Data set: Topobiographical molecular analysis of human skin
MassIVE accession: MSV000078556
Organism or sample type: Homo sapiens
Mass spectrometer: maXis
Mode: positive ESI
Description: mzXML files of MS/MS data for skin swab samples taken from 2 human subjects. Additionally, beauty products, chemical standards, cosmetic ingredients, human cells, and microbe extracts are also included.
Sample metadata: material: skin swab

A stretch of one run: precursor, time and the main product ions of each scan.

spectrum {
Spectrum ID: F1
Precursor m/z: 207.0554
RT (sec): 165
Mass	Int.
90.044	23
91.053	40
92.055	24
94.044	22
95.045	24
102.041	23
105.031	46
105.068	27
106.037	36
107.084	66
109.062	22
117.032	43
118.039	25
119.048	209
120.049	86
121.025	22
121.062	22
123.080	26
133.028	31
135.038	34
135.081	24
143.997	23
147.042	371
148.046	29
149.020	42
155.052	23
157.037	104
163.040	34
164.047	36
175.038	999
176.040	158
177.015	60
179.067	54
192.041	141
193.052	27
205.076	23
}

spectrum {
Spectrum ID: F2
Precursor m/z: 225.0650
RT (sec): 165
Mass	Int.
89.038	27
91.052	27
118.040	36
119.047	102
120.050	26
134.032	24
147.042	128
149.022	84
175.037	430
176.040	56
192.039	76
193.043	24
207.063	999
208.066	130
209.067	27
209.152	22
}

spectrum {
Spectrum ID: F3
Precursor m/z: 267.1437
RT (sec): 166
Mass	Int.
99.076	318
111.115	304
121.060	333
123.075	550
131.068	289
142.086	376
143.097	391
144.057	275
149.058	391
154.069	347
178.051	275
179.109	333
192.108	304
196.058	347
197.047	275
199.003	376
207.064	420
207.099	507
208.036	318
208.068	304
208.756	275
211.113	318
212.142	275
216.049	347
217.088	318
231.134	579
245.101	304
248.130	391
249.107	622
265.028	275
265.103	723
265.139	999
}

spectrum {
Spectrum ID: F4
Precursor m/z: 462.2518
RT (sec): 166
Mass	Int.
99.024	29
101.004	34
101.040	44
103.019	149
119.011	62
145.066	118
146.068	32
147.045	634
148.047	71
165.057	42
189.092	117
190.099	51
191.072	426
192.071	43
193.065	30
233.117	91
235.099	235
236.101	32
237.104	38
277.142	47
279.122	142
280.125	55
281.127	26
287.056	23
313.065	24
321.169	68
322.170	26
323.148	36
323.191	26
365.200	34
367.176	125
368.179	50
409.223	999
410.226	298
411.220	32
412.215	31
}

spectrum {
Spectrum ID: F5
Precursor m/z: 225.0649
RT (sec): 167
Mass	Int.
101.061	49
104.024	41
104.118	41
105.031	85
107.016	45
108.055	47
109.029	43
109.097	43
117.036	61
118.039	45
119.046	88
121.065	43
123.077	53
133.028	43
133.062	53
133.099	65
147.042	187
147.111	43
148.918	41
149.018	69
149.093	41
159.968	41
165.128	45
167.103	67
175.037	403
176.042	191
178.083	43
182.983	49
183.064	43
189.122	45
190.126	53
192.040	197
207.063	999
207.137	61
208.066	216
209.069	79
}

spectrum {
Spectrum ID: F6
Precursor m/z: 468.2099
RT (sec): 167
Mass	Int.
108.020	656
123.041	599
137.020	628
149.063	599
151.038	656
151.109	714
161.058	599
167.070	656
177.076	714
191.078	799
201.010	656
209.052	599
213.081	628
226.072	628
243.079	656
252.129	628
261.107	628
277.215	599
283.152	599
294.037	714
297.069	599
297.988	628
314.048	685
326.098	685
327.104	656
329.081	628
369.181	599
403.172	742
405.222	714
415.127	599
421.185	999
425.333	685
429.237	599
433.130	913
433.160	714
451.257	656
}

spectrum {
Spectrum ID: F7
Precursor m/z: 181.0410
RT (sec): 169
Mass	Int.
95.008	43
95.047	43
95.976	43
97.065	60
97.969	137
110.036	220
111.039	49
119.021	64
120.027	53
123.005	128
123.073	49
125.058	222
133.101	90
135.040	47
137.052	51
137.099	51
138.028	139
139.031	83
140.045	88
141.958	77
148.045	47
149.054	53
151.075	45
153.052	999
154.057	90
155.066	45
156.051	47
157.975	45
159.061	51
159.966	47
161.091	49
163.131	53
171.062	336
178.999	56
179.061	90
179.082	56
}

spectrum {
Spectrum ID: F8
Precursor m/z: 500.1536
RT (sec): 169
Mass	Int.
110.032	106
123.043	88
125.057	53
127.039	40
129.052	42
138.032	86
140.044	55
145.044	44
153.053	75
154.031	44
154.061	40
155.070	40
167.068	40
170.111	40
171.070	44
173.033	42
181.047	999
182.053	115
199.059	200
207.068	44
231.068	42
255.024	70
273.022	77
292.124	42
296.107	42
303.090	46
325.090	137
326.092	57
336.046	49
337.095	51
343.100	449
344.098	90
365.132	42
389.066	44
432.112	42
465.524	48
}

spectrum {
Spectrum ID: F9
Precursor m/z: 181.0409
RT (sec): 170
Mass	Int.
95.972	380
97.062	295
97.966	352
105.031	281
105.065	324
108.018	324
109.029	310
110.036	281
113.962	295
119.045	352
121.095	324
123.005	295
123.048	324
123.076	281
133.055	338
133.099	689
135.077	267
141.954	267
142.050	310
142.090	352
150.064	324
150.136	324
151.109	295
152.022	366
153.052	999
153.144	295
154.059	281
155.071	366
159.969	675
163.110	338
165.141	281
171.064	450
177.015	281
178.999	281
179.076	295
179.101	464
}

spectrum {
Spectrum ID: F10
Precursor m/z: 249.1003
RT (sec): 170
Mass	Int.
92.889	262
115.051	654
116.057	797
117.066	333
121.062	333
123.037	274
127.050	405
128.061	369
129.068	607
133.026	321
137.132	286
141.067	999
145.062	297
151.073	262
155.053	274
157.062	345
161.100	405
165.090	274
169.076	262
171.077	535
173.063	321
175.075	321
176.065	262
182.098	274
189.056	297
189.093	737
199.045	523
204.073	286
211.069	262
218.085	286
219.096	286
221.115	488
231.101	476
234.081	274
239.097	297
247.089	511
}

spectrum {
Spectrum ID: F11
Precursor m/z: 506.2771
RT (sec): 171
Mass	Int.
101.040	75
103.020	132
105.016	28
117.036	28
119.015	23
145.066	73
147.046	543
148.050	29
149.042	27
163.073	29
165.058	34
177.167	48
189.092	56
191.070	251
192.073	83
193.085	31
209.151	51
210.156	25
219.124	27
233.119	39
235.098	230
236.097	34
277.145	29
279.122	121
281.103	23
281.126	24
323.142	27
367.175	34
368.176	26
409.220	34
411.202	96
413.208	34
432.464	25
453.249	999
454.251	317
455.252	73
}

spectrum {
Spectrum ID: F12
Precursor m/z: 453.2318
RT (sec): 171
Mass	Int.
99.025	91
101.041	59
103.019	119
117.039	45
117.087	49
118.045	57
119.012	89
123.046	64
131.072	51
133.084	55
145.065	282
147.045	999
147.067	45
148.049	157
149.046	53
161.116	55
165.058	74
175.095	45
187.049	45
189.094	187
191.072	630
192.073	78
194.083	62
197.061	49
211.043	45
233.119	91
235.099	89
235.137	95
236.026	55
237.109	47
251.124	55
256.106	57
279.124	55
285.132	51
328.061	47
451.164	62
}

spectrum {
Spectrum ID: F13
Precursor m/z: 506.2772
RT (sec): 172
Mass	Int.
101.004	54
101.039	41
103.019	91
145.065	79
147.045	528
148.046	96
149.047	33
161.121	34
166.057	27
177.165	38
189.091	112
191.072	300
192.073	81
193.068	36
195.176	27
213.182	71
233.116	45
235.097	242
236.099	59
237.097	32
267.152	27
277.139	48
279.121	159
280.123	32
321.175	29
323.148	59
366.192	37
367.175	37
368.176	27
411.199	67
411.651	27
412.210	30
453.249	999
454.250	247
455.250	155
456.264	28
}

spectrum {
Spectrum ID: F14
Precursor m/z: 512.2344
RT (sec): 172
Mass	Int.
105.032	109
110.974	109
125.056	161
136.887	93
140.043	85
149.049	85
151.036	169
153.051	101
167.099	81
181.047	999
193.123	85
194.067	105
199.057	105
200.067	101
265.135	161
267.116	81
267.155	250
268.118	101
268.158	129
273.122	149
282.119	89
308.024	81
313.065	85
323.908	81
343.099	266
349.198	89
350.079	113
366.143	93
374.122	89
383.190	81
409.125	173
445.099	101
466.108	97
493.244	101
495.961	105
509.277	97
}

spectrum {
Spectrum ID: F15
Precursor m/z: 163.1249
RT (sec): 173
Mass	Int.
100.989	67
101.003	64
101.094	274
101.118	50
102.097	62
105.031	467
105.059	70
106.036	48
107.040	76
107.069	999
108.074	70
119.054	59
123.085	76
131.047	64
142.060	62
145.011	104
145.099	59
145.124	53
}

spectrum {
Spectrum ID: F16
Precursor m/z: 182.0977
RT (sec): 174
Mass	Int.
100.989	21
107.068	106
113.025	21
131.037	23
154.073	75
163.024	26
163.131	999
164.135	97
}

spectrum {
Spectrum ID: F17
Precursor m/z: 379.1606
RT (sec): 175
Mass	Int.
88.970	105
90.950	80
98.947	72
101.063	72
116.958	156
117.961	72
130.981	98
132.956	72
133.952	87
137.059	94
148.014	90
149.061	83
162.987	76
173.020	80
180.156	76
182.106	116
189.024	90
190.029	134
191.032	134
193.137	83
198.148	76
208.037	105
217.051	558
218.056	109
233.061	87
235.060	999
236.063	192
296.154	101
298.108	76
299.133	87
309.078	87
334.142	148
335.146	76
336.151	185
343.205	76
377.207	87
}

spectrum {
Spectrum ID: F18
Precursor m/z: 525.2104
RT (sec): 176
Mass	Int.
82.971	61
103.054	96
121.062	117
127.045	61
133.062	117
137.057	938
138.063	112
145.061	64
149.058	109
163.074	303
181.047	165
185.114	109
189.088	165
204.109	74
207.102	72
213.088	64
221.111	88
222.113	96
230.084	66
264.145	72
289.101	64
295.131	340
296.132	120
327.157	771
328.162	197
329.160	90
343.099	117
345.168	337
351.176	69
360.174	64
362.167	72
365.135	999
366.137	149
378.140	64
404.682	80
405.178	69
}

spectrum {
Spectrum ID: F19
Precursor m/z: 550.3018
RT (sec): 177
Mass	Int.
99.024	78
100.025	41
101.042	55
103.020	152
117.034	61
121.030	55
133.062	55
145.066	129
147.045	659
148.045	66
149.041	40
165.054	57
177.111	34
181.046	46
191.071	311
235.096	320
236.102	38
267.156	77
277.148	65
279.122	115
280.123	36
285.131	85
309.162	36
321.167	80
323.151	114
365.201	38
367.171	59
453.245	77
455.228	162
456.230	46
497.274	999
498.277	287
499.280	102
500.288	48
527.028	36
547.212	55
}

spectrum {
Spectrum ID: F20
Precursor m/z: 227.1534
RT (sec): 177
Mass	Int.
91.051	46
93.067	83
95.083	66
97.103	48
99.042	154
99.080	89
105.076	62
109.100	524
119.086	118
120.086	46
121.100	87
123.079	233
125.096	310
126.096	64
127.073	98
127.110	312
133.100	104
135.078	110
139.110	48
141.086	67
145.107	56
147.113	73
149.130	212
151.110	341
153.090	147
155.102	48
163.116	54
167.141	112
171.102	48
173.131	280
174.140	48
181.161	48
191.140	293
192.146	67
209.151	999
210.155	112
}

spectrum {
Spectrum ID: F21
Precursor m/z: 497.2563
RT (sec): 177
Mass	Int.
99.024	92
101.005	103
101.040	103
103.018	227
104.022	96
117.092	88
145.065	151
146.067	107
147.044	999
151.036	96
153.017	103
177.058	96
181.048	163
185.110	155
189.095	259
191.072	498
192.072	171
208.059	92
217.096	96
235.097	259
243.128	92
259.064	103
267.153	195
268.150	119
279.128	107
283.249	92
285.128	151
287.103	96
333.100	131
333.166	103
337.104	744
338.107	299
417.111	111
440.138	107
443.339	92
460.459	111
}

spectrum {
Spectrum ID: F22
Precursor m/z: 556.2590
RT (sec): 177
Mass	Int.
108.021	152
110.040	51
133.062	53
135.079	51
138.074	63
140.044	167
145.052	48
153.053	84
167.068	53
181.047	999
182.050	143
189.089	51
190.066	61
193.085	63
195.103	53
199.055	194
213.108	48
213.985	48
214.111	72
226.123	53
237.112	53
267.107	51
307.074	59
309.161	59
321.131	78
325.084	82
337.104	72
343.100	504
344.102	67
358.141	53
393.192	61
415.150	55
446.144	57
509.710	55
537.265	101
544.946	51
}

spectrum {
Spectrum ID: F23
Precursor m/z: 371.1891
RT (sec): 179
Mass	Int.
82.028	75
91.054	88
105.066	156
106.070	78
107.085	117
110.105	81
111.010	94
117.068	140
122.071	107
133.100	999
134.104	81
135.080	146
137.096	514
145.045	114
147.116	140
149.054	85
149.130	146
157.084	81
159.116	81
163.144	234
173.131	114
178.086	107
185.110	140
191.141	986
192.147	81
209.150	433
210.154	160
272.111	81
280.099	91
290.157	88
315.204	81
332.995	75
335.157	85
341.234	75
369.221	280
369.354	75
}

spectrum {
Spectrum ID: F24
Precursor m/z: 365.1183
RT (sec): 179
Mass	Int.
119.047	302
132.012	316
136.051	408
141.054	250
147.046	316
147.075	329
148.046	302
149.019	250
151.038	289
152.034	197
177.993	263
184.111	355
185.115	381
188.076	263
194.061	368
201.092	184
204.987	250
205.104	250
211.107	302
214.087	276
218.126	447
220.101	276
236.136	999
243.096	434
244.107	250
285.282	302
286.137	513
294.078	289
300.068	263
309.166	250
317.142	250
334.084	289
346.195	342
363.159	250
363.204	263
}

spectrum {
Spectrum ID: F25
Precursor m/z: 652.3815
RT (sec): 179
Mass	Int.
151.038	38
157.109	53
167.078	39
177.111	36
181.046	90
191.024	38
197.014	36
219.078	39
238.132	36
251.041	35
261.100	36
262.175	35
294.208	39
301.171	36
307.150	44
313.143	38
337.054	39
337.102	999
338.105	166
338.155	36
339.136	46
345.138	35
349.120	35
356.124	43
377.738	36
378.727	38
421.205	36
427.091	44
505.669	36
514.984	44
543.990	48
549.085	44
579.861	39
617.874	41
635.382	38
636.387	57
}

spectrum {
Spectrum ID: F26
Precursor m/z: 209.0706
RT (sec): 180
Mass	Int.
103.052	84
105.032	79
106.038	57
107.048	49
118.039	64
119.048	84
121.063	247
123.041	64
123.079	51
131.048	204
139.035	51
145.026	269
147.040	69
148.048	77
149.058	385
150.058	49
153.052	92
153.084	49
159.049	66
160.046	50
163.038	47
164.044	44
176.045	54
177.052	999
178.023	51
178.058	108
179.000	40
179.028	40
179.062	49
181.046	98
181.084	161
191.068	468
192.072	64
194.056	77
207.062	39
207.136	45
}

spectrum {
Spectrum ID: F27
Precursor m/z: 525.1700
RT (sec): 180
Mass	Int.
151.038	158
152.037	72
161.061	93
165.052	69
167.083	83
173.044	69
175.073	83
177.013	76
181.051	117
181.091	69
185.113	148
193.090	76
207.082	86
211.170	96
229.791	79
243.063	69
268.157	69
293.127	83
309.127	83
311.095	79
313.086	176
321.141	86
335.110	76
337.098	179
361.156	90
364.164	90
365.037	72
365.134	999
366.137	217
367.140	110
374.160	76
414.204	83
440.655	72
459.065	79
477.144	76
502.482	90
}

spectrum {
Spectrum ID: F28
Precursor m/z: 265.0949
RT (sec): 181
Mass	Int.
102.044	53
104.063	41
115.053	195
116.057	51
117.068	97
127.054	33
128.059	52
129.063	53
130.038	47
144.055	31
145.062	178
147.042	72
155.058	89
156.054	43
158.035	47
160.048	31
167.066	37
173.058	632
174.063	78
175.037	45
187.073	59
190.060	374
191.064	51
203.068	156
204.071	35
205.084	999
206.087	87
207.090	37
209.114	115
210.122	35
217.084	508
218.086	55
219.100	36
223.094	56
235.094	112
249.147	35
}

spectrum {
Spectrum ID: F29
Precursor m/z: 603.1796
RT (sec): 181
Mass	Int.
105.066	478
153.053	250
155.079	250
163.065	337
167.067	434
197.080	250
204.043	261
206.080	424
215.077	271
219.100	261
224.086	271
237.035	337
245.132	261
247.095	391
256.056	282
265.103	717
267.113	261
291.118	500
309.106	261
331.119	304
343.089	271
365.129	706
367.155	315
383.142	282
475.664	261
482.155	261
519.671	358
520.161	261
559.494	271
599.317	271
600.197	652
600.309	999
600.706	727
600.776	271
601.208	326
601.301	804
}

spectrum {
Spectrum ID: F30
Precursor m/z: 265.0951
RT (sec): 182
Mass	Int.
113.091	99
115.052	314
117.068	143
128.061	129
129.062	96
143.050	105
145.062	165
147.044	88
153.022	105
155.057	110
161.127	94
173.057	999
174.061	102
175.070	96
179.001	72
179.103	69
182.098	80
187.076	160
190.062	473
191.106	96
203.069	204
205.085	776
205.175	69
206.088	228
207.091	74
209.113	206
215.069	94
217.084	443
218.088	72
223.092	94
225.100	110
235.093	239
241.084	74
249.147	193
263.123	259
263.183	74
}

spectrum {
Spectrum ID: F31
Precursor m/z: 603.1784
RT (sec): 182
Mass	Int.
99.082	30
111.075	30
140.050	33
146.978	38
147.046	30
163.030	29
167.063	30
171.029	54
179.109	53
185.114	29
191.037	54
192.042	29
198.106	29
205.089	33
209.046	153
227.058	422
228.061	78
245.068	356
246.070	75
263.078	293
305.134	49
343.157	42
352.023	33
365.133	37
369.132	32
373.146	33
395.263	34
415.067	47
415.161	999
416.168	219
417.106	38
417.156	47
418.195	48
419.138	56
433.175	68
569.211	37
}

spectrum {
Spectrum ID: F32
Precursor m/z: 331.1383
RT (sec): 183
Mass	Int.
105.032	318
106.039	56
109.068	53
111.081	63
122.038	51
128.060	63
135.079	53
136.116	46
148.954	58
149.057	999
150.061	146
151.074	56
158.916	56
161.028	46
166.129	49
169.060	51
178.070	51
185.989	49
190.080	56
209.117	49
213.032	49
227.058	63
227.135	53
235.105	74
238.129	49
249.020	58
253.084	49
259.205	58
260.170	60
261.041	51
272.082	51
281.114	56
284.099	60
287.124	128
310.086	63
329.171	49
}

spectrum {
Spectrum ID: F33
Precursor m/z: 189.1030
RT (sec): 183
Mass	Int.
97.098	244
107.082	177
117.064	47
121.970	54
125.094	999
126.096	237
127.098	58
130.050	43
135.078	175
137.090	49
143.104	63
143.126	45
151.109	45
153.087	52
154.093	47
171.099	374
172.104	47
173.109	45
187.122	65
}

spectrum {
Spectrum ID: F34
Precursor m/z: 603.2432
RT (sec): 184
Mass	Int.
78.095	46
151.036	50
171.033	88
174.984	48
177.934	44
182.125	44
189.051	48
191.036	46
191.067	46
195.104	44
208.067	46
209.047	344
210.049	72
227.058	600
228.061	104
245.068	613
246.071	70
247.089	44
261.100	48
263.078	288
264.081	48
265.145	64
302.670	48
351.211	66
365.137	62
396.283	46
401.110	48
409.142	52
413.108	58
415.161	999
416.163	232
417.173	60
432.117	54
433.167	144
471.213	48
569.194	100
}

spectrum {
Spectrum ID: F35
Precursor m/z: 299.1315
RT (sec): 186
Mass	Int.
105.032	255
105.065	191
106.037	118
107.047	999
117.090	122
125.056	122
127.052	103
128.062	113
133.060	255
141.090	103
161.094	108
163.152	108
167.113	147
175.105	113
177.088	808
178.088	186
181.013	122
181.080	108
183.098	211
187.110	318
188.122	171
190.126	118
207.139	171
209.115	289
211.133	108
215.059	108
239.236	245
249.150	196
257.245	206
261.192	118
267.158	407
275.258	127
279.198	171
281.148	113
284.099	113
297.157	108
}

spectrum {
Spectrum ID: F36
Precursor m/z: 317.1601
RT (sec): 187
Mass	Int.
105.031	450
106.074	66
107.048	796
108.050	145
121.068	58
133.063	239
134.065	51
139.075	56
141.953	53
148.087	94
149.057	999
150.060	249
151.076	109
159.074	74
161.097	168
163.071	53
174.102	97
175.112	61
177.088	155
178.089	102
181.086	64
185.116	51
187.064	56
187.110	270
192.031	56
196.155	64
197.061	51
218.981	61
220.106	94
221.105	51
236.995	58
246.198	58
252.157	64
262.142	58
281.150	142
282.149	64
}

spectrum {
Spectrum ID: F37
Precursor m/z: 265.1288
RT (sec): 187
Mass	Int.
107.047	520
115.055	895
121.100	770
123.079	458
128.058	500
129.025	500
130.043	395
135.081	416
139.040	583
141.087	541
142.093	458
146.095	437
147.079	500
159.116	437
162.976	500
167.095	479
175.150	604
176.883	458
185.037	541
192.003	437
193.115	437
198.017	437
207.211	500
209.055	541
209.116	999
210.149	416
221.125	458
227.012	479
227.084	520
231.104	416
234.057	541
235.019	479
245.042	479
247.085	458
248.082	437
249.150	583
}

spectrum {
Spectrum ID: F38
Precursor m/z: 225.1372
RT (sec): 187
Mass	Int.
99.044	284
105.032	211
107.052	195
109.062	203
115.006	236
115.107	187
125.092	187
127.073	333
131.040	187
134.057	179
137.096	374
147.113	211
149.096	349
153.127	179
161.098	260
161.126	187
163.112	187
169.032	382
169.091	187
184.070	179
188.054	179
189.124	292
191.000	187
191.110	211
191.998	349
192.979	179
193.074	203
205.087	187
205.107	187
207.029	463
207.105	195
207.136	999
208.099	195
208.138	431
209.012	333
209.150	301
}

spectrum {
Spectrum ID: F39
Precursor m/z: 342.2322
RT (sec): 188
Mass	Int.
80.932	24
95.098	29
103.051	24
105.031	398
105.063	41
107.037	28
131.048	29
134.973	25
163.073	999
164.076	101
172.085	29
177.067	30
178.094	27
181.050	53
183.138	29
193.099	25
195.100	28
199.067	49
209.084	27
221.060	28
235.132	27
237.167	27
249.155	27
259.087	25
267.160	33
270.082	25
299.073	29
305.169	32
307.187	27
310.180	25
311.098	25
323.218	25
329.009	27
331.212	27
332.208	25
340.191	27
}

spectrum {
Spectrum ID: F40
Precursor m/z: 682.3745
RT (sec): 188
Mass	Int.
99.024	80
103.018	70
106.033	52
133.081	44
147.045	163
161.096	50
177.087	48
189.091	48
191.071	107
194.122	46
199.123	48
227.030	44
235.091	102
267.155	46
279.124	67
283.062	74
307.135	46
323.138	104
337.102	542
338.104	235
339.110	115
341.188	61
352.217	68
365.133	999
366.137	451
412.256	57
455.218	63
457.929	54
488.651	48
503.111	44
518.858	50
590.581	52
615.598	46
629.355	324
630.359	168
631.366	55
}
